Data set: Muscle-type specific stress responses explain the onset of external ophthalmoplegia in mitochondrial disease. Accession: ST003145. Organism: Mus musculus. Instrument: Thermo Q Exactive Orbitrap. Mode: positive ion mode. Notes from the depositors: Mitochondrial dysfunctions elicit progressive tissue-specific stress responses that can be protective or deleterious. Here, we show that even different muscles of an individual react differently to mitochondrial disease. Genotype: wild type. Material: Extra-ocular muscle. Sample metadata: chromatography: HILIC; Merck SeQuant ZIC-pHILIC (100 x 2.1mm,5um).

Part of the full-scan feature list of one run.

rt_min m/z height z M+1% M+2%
4.33 64.016 9.9e4 - - -
4.33 159.157 8.1e4 - - -
4.35 210.135 4.6e5 - - -
4.35 187.108 3.5e5 - - -
4.35 275.196 2.8e5 - - -
4.35 138.091 1.5e5 - - -
4.35 131.070 1.5e5 - - -
4.35 239.149 1.2e5 - - -
4.35 184.133 1.0e5 - - -
4.35 199.097 1.0e5 - - -
4.35 277.176 1.0e5 - - -
4.35 187.116 9.8e4 - - -
4.35 266.177 9.3e4 - - -
4.37 116.071 9.6e5 - - -
4.37 203.139 2.1e5 - - -
4.37 262.145 1.6e5 - - -
4.37 70.065 1.3e5 - - -
4.37 100.039 1.1e5 - - -
4.37 348.238 9.9e4 - - -
4.37 216.159 9.1e4 - - -
4.39 85.065 1.7e6 1 8 -
4.39 337.149 1.6e6 1 15 -
4.39 355.160 1.6e6 1 17 -
4.39 106.086 1.2e6 - - -
4.39 377.142 6.7e5 1 19 -
4.39 393.115 5.4e5 1 20 -
4.39 458.223 4.3e5 - - -
4.39 219.086 3.9e5 - - -
4.39 196.118 3.3e5 - - -
4.39 172.097 3.0e5 - - -
4.39 200.128 2.2e5 - - -
4.39 212.103 2.0e5 - - -
4.39 179.091 1.9e5 - - -
4.39 90.091 1.8e5 - - -
4.39 400.217 1.7e5 - - -
4.39 109.032 1.4e5 - - -
4.39 160.076 1.3e5 - - -
4.39 151.062 1.0e5 - - -
4.41 59.061 1.7e6 - - -
4.41 144.982 8.8e5 - - -
